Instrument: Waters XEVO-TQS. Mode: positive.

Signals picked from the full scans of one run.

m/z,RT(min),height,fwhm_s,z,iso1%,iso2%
160.519,2.77,2.3e6,16,-,-,-
234.162,2.77,1.8e6,16,-,-,-
182.292,2.80,2.9e6,41,-,-,-
223.276,2.80,2.5e6,39,-,-,-
239.285,2.80,2.4e6,18,-,-,-
199.262,2.80,2.2e6,12,-,-,-
194.651,2.80,2.1e6,18,-,-,-
296.339,2.80,2.0e6,18,-,-,-
177.169,2.84,3.5e6,139,-,-,-
195.164,2.84,2.8e6,16,-,-,-
178.962,2.84,2.3e6,37,-,-,-
98.078,2.84,2.3e6,18,-,-,-
56.193,2.84,2.2e6,14,-,-,-
295.699,2.84,1.9e6,39,-,-,-
112.040,2.87,9.3e6,16,-,-,-
111.271,2.87,7.2e6,29,-,-,-
112.296,2.87,6.8e6,18,-,-,-
112.232,2.87,6.6e6,27,-,-,-
110.887,2.87,4.3e6,33,-,-,-
134.134,2.87,2.9e6,104,-,-,-
100.704,2.87,2.7e6,27,-,-,-
177.233,2.87,2.0e6,20,-,-,-
111.079,2.91,6.0e6,20,-,-,-
112.104,2.91,6.0e6,27,-,-,-
110.823,2.91,4.6e6,8,-,-,-
234.034,2.91,4.2e6,71,-,-,-
55.873,2.91,2.5e6,18,-,-,-
181.844,2.91,1.9e6,14,-,-,-
138.745,2.91,1.9e6,20,-,-,-
138.873,2.94,3.9e6,24,-,-,-
139.257,2.94,3.9e6,27,-,-,-
121.966,2.94,3.7e6,45,-,-,-
138.937,2.94,3.2e6,24,-,-,-
170.637,2.94,3.1e6,29,-,-,-
164.169,2.94,2.8e6,8,-,-,-
139.129,2.94,2.7e6,10,-,-,-
117.611,2.94,2.6e6,57,-,-,-
133.686,2.94,2.5e6,8,-,-,-
139.834,2.94,2.4e6,14,-,-,-
139.065,2.94,2.3e6,10,-,-,-
134.262,2.94,2.2e6,22,-,-,-
148.543,2.94,2.2e6,18,-,-,-
134.326,2.94,1.9e6,47,-,-,-
133.622,2.94,1.8e6,14,-,-,-
130.932,2.97,2.6e7,16,-,-,-
131.060,2.97,2.5e7,16,-,-,-
130.996,2.97,2.2e7,8,-,-,-
131.124,2.97,2.0e7,8,-,-,-
131.188,2.97,1.7e7,8,-,-,-
130.804,2.97,1.7e7,16,-,-,-
131.316,2.97,1.7e7,8,-,-,-
130.612,2.97,1.4e7,16,-,-,-
110.759,2.97,5.5e6,20,-,-,-
110.631,2.97,4.1e6,8,-,-,-
236.275,2.97,3.4e6,51,-,-,-
133.814,2.97,3.2e6,141,-,-,-
155.331,2.97,3.0e6,18,-,-,-
140.282,2.97,2.9e6,12,-,-,-
140.090,2.97,2.6e6,35,-,-,-
133.942,2.97,2.5e6,24,-,-,-
137.016,2.97,2.1e6,12,-,-,-
160.903,3.01,4.5e6,161,-,-,-
128.690,3.01,4.2e6,157,-,-,-
125.681,3.01,2.5e6,10,-,-,-
199.070,3.01,2.5e6,45,-,-,-
166.090,3.01,2.5e6,14,-,-,-
293.201,3.01,2.1e6,35,-,-,-
222.571,3.01,1.9e6,24,-,-,-
293.009,3.04,3.0e6,12,-,-,-
220.650,3.04,2.5e6,47,-,-,-
86.871,3.08,8.4e6,20,-,-,-
86.999,3.08,8.0e6,27,-,-,-
86.806,3.08,8.0e6,18,-,-,-
86.678,3.08,6.5e6,24,-,-,-
87.255,3.08,6.0e6,16,-,-,-
87.319,3.08,4.1e6,27,-,-,-
113.641,3.08,2.7e6,43,-,-,-
97.246,3.08,2.6e6,27,-,-,-
100.640,3.08,2.2e6,20,-,-,-
282.764,3.08,2.0e6,16,-,-,-
98.270,3.08,1.7e6,12,-,-,-
131.252,3.11,2.5e7,16,-,-,-
131.380,3.11,1.6e7,16,-,-,-
127.986,3.11,6.7e6,18,-,-,-
84.821,3.11,6.6e6,29,-,-,-
128.883,3.11,5.0e6,27,-,-,-
84.757,3.11,4.4e6,65,-,-,-
85.269,3.11,3.1e6,16,-,-,-
293.073,3.11,3.1e6,61,-,-,-
85.205,3.11,3.0e6,18,-,-,-
199.134,3.11,3.0e6,29,-,-,-
130.227,3.11,2.9e6,14,-,-,-
129.779,3.11,2.6e6,24,-,-,-
179.218,3.11,2.3e6,29,-,-,-
155.075,3.11,2.0e6,22,-,-,-
176.721,3.11,2.0e6,27,-,-,-
97.950,3.11,1.9e6,10,-,-,-
148.607,3.14,4.8e6,24,-,-,-
148.927,3.14,4.2e6,10,-,-,-
113.833,3.14,4.0e6,169,-,-,-
148.799,3.14,3.2e6,47,-,-,-
98.014,3.14,2.9e6,47,-,-,-
194.715,3.14,2.9e6,20,-,-,-
149.184,3.14,2.8e6,106,-,-,-
292.817,3.14,2.8e6,43,-,-,-
178.834,3.14,2.4e6,37,-,-,-
158.277,3.14,1.7e6,20,-,-,-
84.693,3.18,4.5e6,20,-,-,-
233.778,3.18,3.7e6,29,-,-,-
194.843,3.18,3.2e6,51,-,-,-
177.297,3.18,2.6e6,33,-,-,-
166.154,3.18,2.5e6,14,-,-,-
295.763,3.18,2.5e6,10,-,-,-
233.649,3.18,2.5e6,24,-,-,-
194.779,3.18,2.4e6,27,-,-,-
234.162,3.18,2.3e6,20,-,-,-
221.098,3.21,4.8e6,20,-,-,-
220.778,3.21,3.9e6,29,-,-,-
177.233,3.21,3.0e6,12,-,-,-
179.154,3.21,3.0e6,41,-,-,-
134.198,3.21,2.7e6,98,-,-,-
149.248,3.21,2.5e6,63,-,-,-
87.575,3.21,2.4e6,43,-,-,-
171.469,3.21,2.3e6,22,-,-,-
235.442,3.25,2.6e6,43,-,-,-
148.735,3.25,2.4e6,69,-,-,-
293.265,3.28,3.2e6,51,-,-,-
122.286,3.28,2.3e6,18,-,-,-
221.291,3.28,2.2e6,12,-,-,-
216.936,3.31,3.4e6,47,-,-,-
138.745,3.31,2.3e6,20,-,-,-
180.947,3.31,2.2e6,14,-,-,-
111.911,3.35,9.4e6,16,-,-,-
112.232,3.35,5.7e6,12,-,-,-
113.320,3.35,4.8e6,47,-,-,-
224.172,3.35,3.8e6,55,-,-,-
112.680,3.35,3.6e6,22,-,-,-
125.681,3.35,3.0e6,22,-,-,-
122.094,3.35,2.9e6,31,-,-,-
293.393,3.35,2.7e6,51,-,-,-
194.651,3.35,2.7e6,29,-,-,-
113.448,3.35,2.5e6,18,-,-,-
198.878,3.35,2.4e6,29,-,-,-
69.322,3.35,2.3e6,22,-,-,-
114.409,3.35,2.3e6,18,-,-,-
235.122,3.35,2.3e6,18,-,-,-
142.011,3.35,2.2e6,16,-,-,-
234.034,3.35,2.1e6,22,-,-,-
161.351,3.35,2.1e6,31,-,-,-
55.937,3.35,1.9e6,10,-,-,-
239.221,3.35,1.8e6,24,-,-,-
131.380,3.38,9.1e6,22,-,-,-
122.030,3.38,2.1e6,16,-,-,-
234.098,3.38,2.1e6,24,-,-,-
223.148,3.38,2.1e6,29,-,-,-
295.955,3.38,2.1e6,22,-,-,-
138.681,3.42,3.2e6,18,-,-,-
150.721,3.42,3.2e6,18,-,-,-
292.945,3.42,2.9e6,133,-,-,-
117.675,3.42,2.4e6,22,-,-,-
224.941,3.42,2.4e6,10,-,-,-
99.487,3.42,2.3e6,14,-,-,-
110.951,3.45,9.2e6,18,-,-,-
111.335,3.45,8.5e6,10,-,-,-
110.887,3.45,6.7e6,18,-,-,-
112.744,3.45,3.8e6,27,-,-,-
114.281,3.45,3.6e6,173,-,-,-
124.144,3.45,2.4e6,14,-,-,-
198.814,3.45,1.8e6,12,-,-,-
87.703,3.48,4.2e6,120,-,-,-
125.616,3.48,3.2e6,27,-,-,-
178.578,3.48,2.8e6,41,-,-,-
236.275,3.48,2.6e6,27,-,-,-
194.907,3.48,2.5e6,29,-,-,-
296.211,3.48,2.0e6,16,-,-,-
56.065,3.48,2.0e6,29,-,-,-
222.956,3.48,1.9e6,22,-,-,-
126.001,3.52,4.7e6,69,-,-,-
195.099,3.52,4.1e6,43,-,-,-
126.193,3.52,3.6e6,22,-,-,-
126.257,3.52,3.5e6,35,-,-,-
126.321,3.52,3.4e6,16,-,-,-
293.201,3.52,2.8e6,43,-,-,-
148.607,3.52,2.2e6,14,-,-,-
281.035,3.52,2.1e6,14,-,-,-
87.511,3.52,2.0e6,16,-,-,-
221.803,3.55,4.8e6,281,-,-,-
221.163,3.55,4.3e6,14,-,-,-
73.549,3.55,3.6e6,114,-,-,-
222.059,3.59,5.8e6,41,-,-,-
85.013,3.59,4.1e6,16,-,-,-
195.228,3.59,3.9e6,167,-,-,-
84.629,3.59,3.7e6,24,-,-,-
84.885,3.59,3.4e6,27,-,-,-
222.763,3.59,2.9e6,18,-,-,-
222.891,3.59,2.8e6,73,-,-,-
85.269,3.59,2.6e6,14,-,-,-
199.262,3.59,2.5e6,37,-,-,-
193.627,3.59,2.3e6,53,-,-,-
296.275,3.59,2.1e6,16,-,-,-
88.344,3.59,1.9e6,14,-,-,-
128.370,3.62,6.4e6,22,-,-,-
127.794,3.62,5.5e6,12,-,-,-
153.154,3.62,2.7e6,37,-,-,-
292.689,3.62,2.4e6,18,-,-,-
98.078,3.62,2.3e6,16,-,-,-
179.346,3.62,2.1e6,24,-,-,-
145.982,3.62,2.0e6,12,-,-,-
85.077,3.65,4.2e6,24,-,-,-
87.319,3.65,3.9e6,18,-,-,-
87.767,3.65,3.6e6,196,-,-,-
217.000,3.65,3.4e6,18,-,-,-
224.428,3.65,3.3e6,41,-,-,-
152.642,3.65,2.0e6,12,-,-,-
130.932,3.69,1.5e7,10,-,-,-
130.996,3.69,1.5e7,18,-,-,-
130.868,3.69,1.4e7,27,-,-,-
130.740,3.69,1.3e7,33,-,-,-
130.676,3.69,1.3e7,14,-,-,-
130.612,3.69,1.1e7,12,-,-,-
130.548,3.69,1.0e7,12,-,-,-
153.090,3.69,4.5e6,29,-,-,-
86.742,3.69,4.4e6,16,-,-,-
85.141,3.69,3.4e6,31,-,-,-
152.770,3.69,3.3e6,29,-,-,-
145.725,3.69,3.2e6,45,-,-,-
84.565,3.69,3.0e6,18,-,-,-
292.881,3.69,2.9e6,20,-,-,-
148.927,3.69,2.9e6,55,-,-,-
152.706,3.69,2.7e6,12,-,-,-
216.872,3.69,2.5e6,27,-,-,-
295.891,3.69,2.3e6,35,-,-,-
152.834,3.72,3.8e6,22,-,-,-
194.779,3.72,2.1e6,16,-,-,-
152.322,3.72,2.0e6,16,-,-,-
222.443,3.76,4.0e6,33,-,-,-
112.680,3.76,3.1e6,10,-,-,-
221.227,3.76,2.7e6,22,-,-,-
124.208,3.76,2.3e6,16,-,-,-
222.699,3.76,1.8e6,33,-,-,-
112.936,3.79,5.0e6,16,-,-,-
220.842,3.79,3.6e6,186,-,-,-
152.898,3.79,3.4e6,20,-,-,-
223.084,3.79,2.9e6,75,-,-,-
220.650,3.79,2.9e6,24,-,-,-
129.779,3.79,2.8e6,20,-,-,-
150.849,3.79,2.6e6,8,-,-,-
221.611,3.79,2.4e6,92,-,-,-
223.660,3.79,2.4e6,29,-,-,-
222.635,3.79,1.8e6,24,-,-,-
128.114,3.82,6.2e6,18,-,-,-
127.986,3.82,5.9e6,24,-,-,-
127.922,3.82,5.8e6,12,-,-,-
139.065,3.82,3.6e6,35,-,-,-
177.041,3.82,3.5e6,186,-,-,-
117.739,3.82,3.1e6,20,-,-,-
124.336,3.82,2.9e6,12,-,-,-
139.129,3.82,2.9e6,16,-,-,-
127.666,3.82,2.7e6,10,-,-,-
138.873,3.82,2.4e6,12,-,-,-
217.384,3.82,2.3e6,18,-,-,-
145.597,3.82,2.1e6,41,-,-,-
128.242,3.86,7.2e6,14,-,-,-
128.050,3.86,6.5e6,12,-,-,-
127.858,3.86,6.4e6,12,-,-,-
128.178,3.86,6.3e6,10,-,-,-
127.794,3.86,5.9e6,10,-,-,-
128.306,3.86,5.6e6,43,-,-,-
128.434,3.86,4.3e6,20,-,-,-
194.971,3.86,3.8e6,18,-,-,-
127.730,3.86,3.8e6,12,-,-,-
168.716,3.86,2.3e6,16,-,-,-
194.587,3.86,2.1e6,27,-,-,-
235.122,3.86,1.9e6,18,-,-,-
110.695,3.89,7.2e6,16,-,-,-
101.216,3.89,3.3e6,120,-,-,-
149.568,3.89,2.4e6,33,-,-,-
87.383,3.93,4.9e6,18,-,-,-
84.949,3.93,3.6e6,47,-,-,-
121.902,3.93,3.2e6,29,-,-,-
98.014,3.93,3.1e6,35,-,-,-
161.287,3.93,2.7e6,88,-,-,-
149.312,3.93,2.2e6,29,-,-,-
121.710,3.93,2.1e6,14,-,-,-
118.380,3.93,1.9e6,20,-,-,-
165.129,3.93,1.9e6,16,-,-,-
100.896,3.96,3.3e6,167,-,-,-
100.704,3.96,2.7e6,65,-,-,-
176.721,3.96,2.1e6,24,-,-,-
111.847,3.99,6.0e6,29,-,-,-
112.808,3.99,4.1e6,14,-,-,-
84.885,3.99,3.6e6,10,-,-,-
160.647,3.99,3.5e6,135,-,-,-
97.822,3.99,3.2e6,22,-,-,-
84.629,3.99,2.8e6,12,-,-,-
85.205,3.99,2.8e6,18,-,-,-
69.322,3.99,2.7e6,33,-,-,-
155.203,3.99,2.5e6,16,-,-,-
179.154,3.99,2.4e6,8,-,-,-
155.908,3.99,2.3e6,16,-,-,-
129.971,3.99,2.2e6,14,-,-,-
198.942,3.99,2.1e6,24,-,-,-
179.346,3.99,2.0e6,39,-,-,-
117.611,3.99,1.8e6,14,-,-,-
152.962,4.03,6.5e6,12,-,-,-
153.090,4.03,5.7e6,10,-,-,-
125.681,4.03,5.0e6,16,-,-,-
125.745,4.03,5.0e6,16,-,-,-
153.282,4.03,3.5e6,20,-,-,-
97.886,4.03,3.0e6,24,-,-,-
153.410,4.03,2.5e6,10,-,-,-
102.049,4.03,2.2e6,22,-,-,-
98.270,4.03,2.0e6,29,-,-,-
194.459,4.03,1.9e6,20,-,-,-
171.277,4.06,4.7e6,29,-,-,-
154.691,4.06,2.5e6,8,-,-,-
171.533,4.06,1.9e6,14,-,-,-
161.351,4.06,1.8e6,20,-,-,-
239.093,4.10,2.8e6,35,-,-,-
87.575,4.10,2.6e6,67,-,-,-
223.276,4.10,2.5e6,29,-,-,-
238.900,4.10,2.5e6,31,-,-,-
122.222,4.10,2.2e6,63,-,-,-
140.026,4.10,2.0e6,33,-,-,-
222.827,4.10,1.7e6,12,-,-,-
131.316,4.13,1.7e7,8,-,-,-
131.252,4.13,1.7e7,8,-,-,-
131.380,4.13,1.3e7,8,-,-,-
131.444,4.13,6.4e6,31,-,-,-
112.872,4.13,5.6e6,18,-,-,-
131.508,4.13,4.4e6,20,-,-,-
148.991,4.13,3.3e6,29,-,-,-
112.616,4.13,3.1e6,18,-,-,-
101.344,4.13,2.7e6,41,-,-,-
223.724,4.13,2.6e6,16,-,-,-
113.641,4.13,2.5e6,43,-,-,-
130.163,4.13,2.4e6,20,-,-,-
55.745,4.13,2.0e6,20,-,-,-
224.428,4.13,1.8e6,10,-,-,-
182.100,4.16,1.1e7,14,-,-,-
181.972,4.16,9.8e6,18,-,-,-
181.844,4.16,9.8e6,12,-,-,-
181.908,4.16,8.5e6,18,-,-,-
113.192,4.16,7.2e6,12,-,-,-
111.143,4.16,6.8e6,14,-,-,-
113.000,4.16,6.4e6,10,-,-,-
111.271,4.16,6.3e6,12,-,-,-
181.651,4.16,6.0e6,16,-,-,-
112.168,4.16,5.6e6,14,-,-,-
112.680,4.16,4.3e6,18,-,-,-
113.256,4.16,3.9e6,22,-,-,-
223.212,4.16,3.6e6,88,-,-,-
113.384,4.16,3.2e6,22,-,-,-
134.262,4.16,3.0e6,100,-,-,-
183.188,4.16,3.0e6,12,-,-,-
133.878,4.16,2.9e6,80,-,-,-
176.913,4.16,2.9e6,47,-,-,-
222.763,4.16,2.9e6,16,-,-,-
293.137,4.16,2.9e6,102,-,-,-
128.498,4.16,2.5e6,51,-,-,-
149.248,4.16,2.3e6,27,-,-,-
182.164,4.20,1.3e7,12,-,-,-
182.292,4.20,1.2e7,12,-,-,-
182.228,4.20,1.1e7,14,-,-,-
182.036,4.20,9.7e6,16,-,-,-
182.420,4.20,9.0e6,12,-,-,-
181.716,4.20,8.8e6,18,-,-,-
182.484,4.20,8.6e6,12,-,-,-
182.356,4.20,8.4e6,16,-,-,-
181.780,4.20,8.3e6,16,-,-,-
112.104,4.20,8.3e6,29,-,-,-
182.548,4.20,5.8e6,10,-,-,-
112.744,4.20,5.0e6,24,-,-,-
170.957,4.20,4.5e6,88,-,-,-
128.562,4.20,3.1e6,92,-,-,-
122.030,4.20,3.1e6,24,-,-,-
194.843,4.20,2.8e6,39,-,-,-
223.148,4.20,2.4e6,31,-,-,-
222.635,4.20,2.4e6,33,-,-,-
160.583,4.20,2.3e6,20,-,-,-
132.085,4.20,1.8e6,22,-,-,-
87.639,4.23,3.9e6,151,-,-,-
176.785,4.23,3.1e6,98,-,-,-
182.804,4.23,3.1e6,18,-,-,-
97.950,4.23,2.8e6,22,-,-,-
182.676,4.23,2.7e6,8,-,-,-
222.507,4.23,2.7e6,27,-,-,-
139.065,4.23,2.6e6,12,-,-,-
223.660,4.23,2.5e6,29,-,-,-
98.078,4.23,2.4e6,22,-,-,-
193.627,4.23,1.8e6,18,-,-,-
150.977,4.27,6.0e6,8,-,-,-
150.913,4.27,4.1e6,29,-,-,-
133.750,4.27,3.9e6,88,-,-,-
199.198,4.27,3.3e6,51,-,-,-
221.034,4.27,3.2e6,45,-,-,-
122.158,4.27,2.9e6,18,-,-,-
133.686,4.27,2.9e6,63,-,-,-
134.070,4.27,2.9e6,94,-,-,-
150.656,4.27,2.5e6,20,-,-,-
